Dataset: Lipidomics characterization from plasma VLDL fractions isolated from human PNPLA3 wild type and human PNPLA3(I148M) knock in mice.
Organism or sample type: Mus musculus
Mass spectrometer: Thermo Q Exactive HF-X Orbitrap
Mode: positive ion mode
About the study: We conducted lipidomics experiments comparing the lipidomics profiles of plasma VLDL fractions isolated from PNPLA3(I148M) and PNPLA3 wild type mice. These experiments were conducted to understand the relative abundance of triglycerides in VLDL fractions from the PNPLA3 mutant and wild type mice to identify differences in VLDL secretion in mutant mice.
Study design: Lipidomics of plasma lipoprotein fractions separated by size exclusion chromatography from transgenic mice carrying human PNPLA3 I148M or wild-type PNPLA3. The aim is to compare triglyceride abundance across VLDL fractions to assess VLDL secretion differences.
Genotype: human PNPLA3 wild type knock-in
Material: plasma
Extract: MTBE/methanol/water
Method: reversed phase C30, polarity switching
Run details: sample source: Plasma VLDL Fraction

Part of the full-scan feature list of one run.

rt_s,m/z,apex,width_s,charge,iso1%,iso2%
1366,343.154,1.8e5,9,-,-,-
1366,832.812,1.7e5,4,-,-,-
1366,208.170,1.7e5,7,-,-,-
1366,288.253,1.7e5,11,-,-,-
1366,302.234,1.6e5,4,-,-,-
1366,256.227,1.6e5,13,-,-,-
1366,277.202,1.6e5,18,-,-,-
1366,280.221,1.5e5,5,-,-,-
1367,261.258,4.9e5,6,-,-,-
1367,658.652,3.5e5,6,-,-,-
1367,222.171,2.6e5,10,-,-,-
1367,207.211,2.3e5,4,-,-,-
1367,481.443,2.2e5,7,-,-,-
1367,1071.062,2.2e5,34,-,-,-
1367,368.316,2.0e5,12,-,-,-
1367,716.631,1.8e5,9,-,-,-
1367,241.154,1.7e5,9,-,-,-
1367,205.075,1.6e5,34,-,-,-
1368,217.195,7.0e5,6,-,-,-
1368,201.164,6.3e5,7,-,-,-
1368,313.288,5.9e5,5,-,-,-
1368,723.512,3.8e5,9,-,-,-
1368,285.257,3.8e5,6,-,-,-
1368,384.347,3.6e5,12,-,-,-
1368,224.832,3.6e5,9,-,-,-
1368,245.226,3.5e5,6,-,-,-
1368,221.226,2.9e5,5,-,-,-
1368,381.340,2.5e5,5,-,-,-
1368,400.321,2.1e5,10,-,-,-
1368,365.155,2.0e5,16,-,-,-
1368,245.161,1.9e5,6,-,-,-
1368,700.638,1.9e5,6,-,-,-
1368,328.285,1.8e5,8,-,-,-
1368,225.196,1.6e5,7,-,-,-
1368,419.342,1.5e5,6,-,-,-
1369,205.195,5.3e5,7,-,-,-
1369,263.125,4.9e5,19,-,-,-
1369,350.298,4.7e5,29,-,-,-
1369,272.970,3.4e5,36,-,-,-
1369,739.672,3.2e5,8,-,-,-
1369,327.304,3.1e5,4,-,-,-
1369,329.245,3.0e5,9,-,-,-
1369,212.139,2.3e5,44,-,-,-
1369,279.158,2.2e5,22,-,-,-
1369,361.034,2.2e5,48,-,-,-
1369,364.305,2.1e5,12,-,-,-
1369,360.181,2.1e5,8,-,-,-
1369,477.478,1.9e5,34,-,-,-
1369,298.249,1.8e5,7,-,-,-
1369,355.368,1.7e5,7,-,-,-
1369,269.211,1.7e5,6,-,-,-
1369,254.161,1.6e5,10,-,-,-
1369,577.513,1.5e5,7,-,-,-
1370,304.249,5.3e5,250,-,-,-
1370,493.473,4.4e5,19,-,-,-
1370,209.154,4.0e5,13,-,-,-
1370,509.475,3.4e5,7,-,-,-
1370,667.663,3.0e5,11,-,-,-
1370,420.332,2.9e5,11,-,-,-
1370,211.181,2.8e5,78,-,-,-
1370,453.398,2.6e5,40,-,-,-
1370,286.238,2.6e5,20,-,-,-
1370,243.171,2.3e5,9,-,-,-
1370,450.337,2.2e5,7,-,-,-
1370,829.799,1.9e5,20,-,-,-
1370,233.154,1.9e5,8,-,-,-
1370,211.097,1.6e5,9,-,-,-
1371,219.086,3.9e5,11,-,-,-
1371,638.628,2.2e5,12,-,-,-
1371,214.180,2.1e5,173,-,-,-
1371,310.310,2.0e5,30,-,-,-
1371,470.396,1.6e5,5,-,-,-
1371,695.647,1.6e5,6,-,-,-
1371,258.156,1.5e5,38,-,-,-
1371,960.897,4.8e5,11,1,83,-
1371,894.848,4.3e5,7,1,52,-
1371,261.242,4.2e5,11,-,-,-
1371,673.590,4.0e5,8,-,-,-
1371,565.557,3.7e5,8,-,-,-
1371,694.650,1.9e5,4,-,-,-
1371,440.385,1.7e5,11,-,-,-
1371,340.332,1.7e5,37,-,-,-
1371,563.534,1.5e5,5,-,-,-
1372,266.196,2.2e5,41,-,-,-
1372,371.102,1.8e5,11,-,-,-
1373,946.880,3.0e5,4,-,-,-
1373,895.809,2.3e5,5,-,-,-
1373,1071.940,1.9e5,16,-,-,-
1373,212.195,1.7e5,15,-,-,-
1373,254.169,1.4e5,5,-,-,-
1374,748.525,2.7e5,57,-,-,-
1374,859.762,2.1e5,22,-,-,-
1375,992.902,3.7e5,7,1,75,-
1376,785.688,2.4e5,99,-,-,-
1376,942.886,1.7e5,10,-,-,-
1376,407.335,1.5e5,7,-,-,-
1377,331.209,1.6e5,6,-,-,-
1377,228.146,1.4e5,8,-,-,-
1378,313.198,1.8e5,8,-,-,-
1378,1049.129,1.7e5,15,-,-,-
1378,686.440,1.6e5,5,-,-,-
1379,934.881,5.9e5,10,1,73,-
1379,337.104,3.5e5,145,-,-,-
1379,213.171,1.6e5,13,-,-,-
1379,297.167,1.5e5,6,-,-,-
1379,509.475,1.4e5,13,-,-,-
1379,293.209,1.4e5,8,-,-,-
1379,751.518,5.3e5,145,1,45,-
1379,878.855,2.6e5,8,1,72,-
1379,725.688,2.2e5,61,-,-,-
1379,255.218,1.7e5,120,-,-,-
1379,769.692,1.5e5,13,-,-,-
1379,765.719,1.5e5,6,-,-,-
1379,600.469,1.4e5,26,-,-,-
1380,875.756,2.1e5,51,1,73,-
1381,409.255,3.3e5,29,-,-,-
1381,246.120,2.4e5,148,-,-,-
1381,243.211,2.4e5,5,-,-,-
1381,432.238,2.2e5,142,-,-,-
1381,386.378,2.2e5,4,-,-,-
1381,225.207,1.6e5,22,-,-,-
1381,293.172,1.5e5,15,-,-,-
1381,757.693,1.5e5,22,-,-,-
1382,714.659,2.0e5,10,-,-,-
1382,475.394,1.9e5,35,-,-,-
1382,361.034,1.5e5,13,-,-,-
1382,288.130,1.5e5,19,-,-,-
1382,288.253,1.5e5,13,-,-,-
1382,1000.903,1.4e5,4,-,-,-
1382,238.191,1.4e5,11,-,-,-
1383,227.114,7.7e5,442,-,-,-
1383,373.183,2.0e5,175,-,-,-
1383,338.217,2.0e5,87,-,-,-
1383,278.160,1.6e5,16,-,-,-
1383,791.690,1.5e5,5,-,-,-
1383,994.070,1.5e5,9,-,-,-
1384,966.885,5.9e5,6,-,-,-
1384,397.383,4.5e5,5,-,-,-
1384,968.889,4.1e5,14,1,45,-
1384,333.188,4.1e5,202,-,-,-
1384,987.913,2.2e5,8,-,-,-
1384,547.289,1.6e5,16,-,-,-
1384,325.198,1.5e5,18,-,-,-
1385,392.313,3.8e5,144,-,-,-
1385,549.538,1.9e5,24,-,-,-
1385,1127.125,1.7e5,17,-,-,-
1386,249.133,1.7e5,7,-,-,-
1387,908.865,7.1e5,7,1,66,19
1388,960.896,3.4e5,7,1,60,-
1388,309.131,2.3e5,196,-,-,-
1388,686.440,2.1e5,131,-,-,-
1388,923.841,1.9e5,6,-,-,-
1388,993.068,1.9e5,70,-,-,-
1388,765.720,1.4e5,5,-,-,-
1388,689.643,1.4e5,10,-,-,-
1388,374.303,4.4e5,145,-,-,-
1388,970.915,2.4e5,5,1,82,-
1388,390.298,2.3e5,145,-,-,-
1389,240.145,1.7e5,24,-,-,-
1389,1043.031,1.6e5,34,-,-,-
1389,251.125,1.5e5,39,-,-,-
1390,232.166,1.6e5,8,-,-,-
1390,313.198,1.5e5,4,-,-,-
1390,393.298,1.4e5,9,-,-,-
1391,304.121,1.8e5,44,-,-,-
1391,430.364,1.8e5,31,-,-,-
1391,668.618,1.8e5,9,-,-,-
1391,1021.099,1.6e5,23,-,-,-
1391,250.130,1.4e5,13,-,-,-
1392,204.124,2.1e5,47,-,-,-
1392,248.124,2.1e5,149,-,-,-
1392,619.600,1.9e5,14,-,-,-
1392,378.321,1.7e5,20,-,-,-
1392,407.335,1.4e5,11,-,-,-
1393,944.901,5.4e5,11,1,65,-
1393,266.173,3.1e5,145,-,-,-
1393,210.099,2.1e5,31,-,-,-
1393,357.152,1.5e5,20,-,-,-
1393,322.272,1.5e5,17,-,-,-
1393,272.186,1.5e5,29,-,-,-
1393,739.704,1.4e5,10,-,-,-
1394,897.825,4.1e5,7,1,50,-
1394,759.673,2.7e5,148,-,-,-
1394,1071.062,2.6e5,141,-,-,-
1394,320.256,1.8e5,20,-,-,-
1394,942.885,1.7e5,4,-,-,-
1394,235.118,1.5e5,12,-,-,-
1394,281.234,1.4e5,24,-,-,-
1394,815.716,1.4e5,6,-,-,-
1395,963.907,4.4e5,61,1,65,-
1395,229.199,3.2e5,175,-,-,-
1395,766.717,2.6e5,133,-,-,-
1395,948.899,2.0e5,13,-,-,-
1395,408.332,1.8e5,66,-,-,-
1395,571.462,1.7e5,39,-,-,-
1395,238.191,1.5e5,5,-,-,-
1396,263.082,2.3e5,67,-,-,-
1396,787.689,2.3e5,7,-,-,-
1396,329.157,2.0e5,28,-,-,-
1396,258.156,1.8e5,18,-,-,-
1396,291.254,1.8e5,55,-,-,-
1396,440.314,1.5e5,17,-,-,-
1396,263.187,1.4e5,21,-,-,-
1397,518.260,1.8e5,34,-,-,-
1397,432.281,1.9e5,23,-,-,-
1398,210.085,2.0e5,19,-,-,-
1398,214.217,1.4e5,29,-,-,-
1399,965.037,1.5e5,7,-,-,-
1400,685.436,3.9e5,135,-,-,-
1400,409.198,3.0e5,109,-,-,-
1400,204.160,2.0e5,39,-,-,-
1400,743.678,1.6e5,69,-,-,-
1400,339.178,1.6e5,30,-,-,-
1400,222.171,1.5e5,6,-,-,-
1400,466.376,1.4e5,10,-,-,-
1401,370.355,2.5e5,7,-,-,-
1401,524.368,1.8e5,32,-,-,-
1401,335.978,1.6e5,37,-,-,-
1401,305.157,1.4e5,7,-,-,-
1402,871.809,2.6e5,6,1,60,-
1402,310.112,1.7e5,32,-,-,-
1402,765.720,1.7e5,31,-,-,-
1402,293.209,1.5e5,11,-,-,-
1403,918.886,7.5e5,8,1,66,22
1404,266.148,1.9e5,113,-,-,-
1404,277.202,1.6e5,40,-,-,-
1404,332.149,1.7e5,7,-,-,-
1404,325.260,1.4e5,39,-,-,-
1405,859.763,1.5e5,8,-,-,-
1405,271.177,1.4e5,21,-,-,-
1406,413.266,4.4e5,145,-,-,-
1406,213.171,1.6e5,18,-,-,-
1407,278.269,1.7e5,26,-,-,-
1407,453.398,1.5e5,27,-,-,-
1408,906.886,2.0e5,8,-,-,-
1408,204.124,1.7e5,30,-,-,-
1409,770.689,3.1e5,136,-,-,-
1409,335.219,1.8e5,35,-,-,-
1409,475.394,1.7e5,10,-,-,-
1409,798.721,1.4e5,12,-,-,-
1409,419.315,1.4e5,10,-,-,-
1410,269.065,3.6e5,126,-,-,-
1410,233.079,3.0e5,162,-,-,-
1410,814.715,2.5e5,132,-,-,-
1410,311.183,2.0e5,36,-,-,-
1410,357.152,1.6e5,12,-,-,-
1410,547.289,1.5e5,24,-,-,-
1410,381.341,1.4e5,8,-,-,-
1410,233.201,1.4e5,8,-,-,-
1411,215.079,4.8e5,145,-,-,-
1411,294.155,2.0e5,87,-,-,-
1411,210.098,1.9e5,89,-,-,-
1411,293.197,1.7e5,5,-,-,-
1411,689.644,1.5e5,27,-,-,-
1411,288.130,1.4e5,6,-,-,-
1412,668.618,1.8e5,8,-,-,-
1412,240.145,1.8e5,14,-,-,-
1412,409.372,1.5e5,16,-,-,-
1412,549.539,1.4e5,11,-,-,-
1412,962.912,2.0e5,11,-,-,-
1413,245.136,1.9e5,40,-,-,-
1413,1021.099,1.7e5,54,-,-,-
1413,335.978,1.4e5,8,-,-,-
1414,638.628,1.6e5,18,-,-,-
1414,258.156,1.5e5,12,-,-,-
1414,341.230,1.5e5,21,-,-,-
1415,283.187,2.0e5,46,-,-,-
1415,276.157,1.6e5,16,-,-,-
1416,946.918,6.2e5,11,1,64,-
1416,240.153,1.6e5,12,-,-,-
1417,263.112,1.7e5,16,-,-,-
1417,740.702,1.7e5,20,-,-,-
1417,430.364,1.6e5,16,-,-,-
1417,257.136,1.5e5,56,-,-,-
1418,815.718,1.4e5,14,-,-,-
1419,325.260,1.9e5,8,-,-,-
1419,350.266,3.8e5,145,-,-,-
1419,751.633,2.5e5,134,-,-,-
1419,469.393,1.9e5,16,-,-,-
1419,830.710,1.8e5,15,-,-,-
1419,419.315,1.5e5,24,-,-,-
1419,293.172,1.5e5,9,-,-,-
1419,440.314,1.4e5,18,-,-,-
1420,344.176,3.7e5,137,-,-,-
1420,261.196,1.9e5,91,-,-,-
1420,309.153,1.6e5,12,-,-,-
1420,264.181,1.5e5,5,-,-,-
1421,936.895,1.9e5,4,-,-,-
1421,880.870,1.6e5,4,-,-,-
1422,365.136,2.9e5,136,-,-,-
1422,252.181,1.9e5,40,-,-,-
1424,396.357,1.4e5,8,-,-,-
1425,321.264,1.9e5,37,-,-,-
1425,1049.131,1.8e5,15,-,-,-
1425,341.193,1.5e5,19,-,-,-
1426,965.037,1.6e5,13,-,-,-
1426,429.319,1.6e5,25,-,-,-
1426,288.130,1.4e5,7,-,-,-
1426,305.157,1.4e5,5,-,-,-
1427,542.427,2.1e5,148,-,-,-
1428,204.159,1.9e5,91,-,-,-
1428,224.832,1.5e5,4,-,-,-
1428,365.155,1.4e5,19,-,-,-
1428,273.131,1.4e5,5,-,-,-
1428,242.125,1.4e5,4,-,-,-
1429,440.314,1.4e5,21,-,-,-
1429,307.188,1.4e5,9,-,-,-
1430,669.629,1.9e5,26,-,-,-
1430,571.462,1.8e5,84,-,-,-
1430,725.688,1.5e5,16,-,-,-
1431,420.332,1.9e5,57,-,-,-
1431,228.146,1.5e5,12,-,-,-
1431,533.541,1.5e5,7,-,-,-
1432,308.243,2.3e5,148,-,-,-
1432,432.281,2.0e5,52,-,-,-
1432,252.109,1.4e5,31,-,-,-
1433,760.666,5.5e5,130,-,-,-
1433,219.145,2.5e5,175,-,-,-
1433,341.157,2.1e5,147,-,-,-
1433,271.176,1.7e5,58,-,-,-
1433,430.364,1.7e5,9,-,-,-
1433,276.157,1.6e5,9,-,-,-
1433,233.101,1.6e5,18,-,-,-
1433,225.207,1.5e5,16,-,-,-
1433,235.192,1.5e5,11,-,-,-
1433,272.186,1.4e5,25,-,-,-
1433,547.289,1.4e5,34,-,-,-
1434,1007.864,3.9e5,134,-,-,-
1434,212.176,1.9e5,35,-,-,-
1435,201.123,1.5e5,12,-,-,-
1435,815.717,1.4e5,12,-,-,-
1435,249.096,1.4e5,10,-,-,-
1435,378.321,2.0e5,30,-,-,-
1435,249.133,1.7e5,35,-,-,-
1435,801.495,1.4e5,13,-,-,-
1437,217.120,1.9e5,75,-,-,-
1437,224.150,1.6e5,19,-,-,-
1437,947.917,1.5e5,4,-,-,-
1439,894.885,5.9e5,8,1,74,-
1439,335.978,1.7e5,19,-,-,-
1439,549.482,1.4e5,10,-,-,-
1439,261.196,1.4e5,5,-,-,-
1440,272.155,3.3e5,148,-,-,-
1440,381.340,1.9e5,20,-,-,-
1440,293.197,1.5e5,22,-,-,-
1440,475.394,1.5e5,6,-,-,-
1440,740.701,1.5e5,21,-,-,-
1441,210.085,2.1e5,114,-,-,-
1441,216.146,1.5e5,10,-,-,-
1442,275.147,2.0e5,23,-,-,-
1442,224.831,1.8e5,15,-,-,-
1442,278.269,1.6e5,28,-,-,-
1442,211.144,1.6e5,16,-,-,-
1443,376.319,5.1e5,145,-,-,-
1443,229.105,1.7e5,79,-,-,-
1443,496.385,1.7e5,23,-,-,-
1443,668.618,1.7e5,30,-,-,-
1443,765.719,1.5e5,27,-,-,-
1443,638.627,1.5e5,12,-,-,-
1443,1155.156,1.4e5,4,-,-,-
1443,752.637,1.4e5,4,-,-,-
1444,281.172,1.8e5,60,-,-,-
1444,332.149,1.7e5,41,-,-,-
1444,249.133,1.6e5,10,-,-,-
1445,341.230,1.6e5,33,-,-,-
1446,299.110,4.8e5,138,-,-,-
1446,406.293,2.2e5,142,-,-,-
1446,222.135,1.9e5,87,-,-,-
1446,251.125,1.9e5,49,-,-,-
1446,830.710,1.7e5,44,-,-,-
1446,279.157,1.5e5,14,-,-,-
1446,264.181,1.4e5,24,-,-,-
1447,240.153,1.7e5,11,-,-,-
1447,458.339,1.6e5,5,-,-,-
1447,974.949,1.4e5,5,-,-,-
1449,224.150,1.7e5,4,-,-,-
1449,1071.939,1.4e5,24,-,-,-
1449,297.228,1.4e5,10,-,-,-
1449,430.364,1.4e5,10,-,-,-
1449,254.094,5.0e5,213,-,-,-
1449,706.642,1.6e5,10,-,-,-
1449,353.230,1.4e5,14,-,-,-
1450,281.234,1.9e5,49,-,-,-
1450,791.689,1.6e5,9,-,-,-
1450,277.202,1.5e5,12,-,-,-
1451,743.678,1.7e5,9,-,-,-
1452,744.674,2.1e5,118,-,-,-
1452,798.720,1.8e5,8,-,-,-
1454,238.191,1.5e5,17,-,-,-
1455,320.256,1.9e5,66,-,-,-
1455,228.146,1.6e5,9,-,-,-
1456,283.187,2.1e5,42,-,-,-
1456,421.365,1.6e5,6,-,-,-
1456,263.111,1.5e5,4,-,-,-
1456,413.324,1.4e5,9,-,-,-
1456,549.482,1.4e5,12,-,-,-
1456,518.260,2.0e5,89,-,-,-
1456,378.321,1.9e5,25,-,-,-
1457,227.100,3.9e5,146,-,-,-
1457,499.404,1.4e5,12,-,-,-
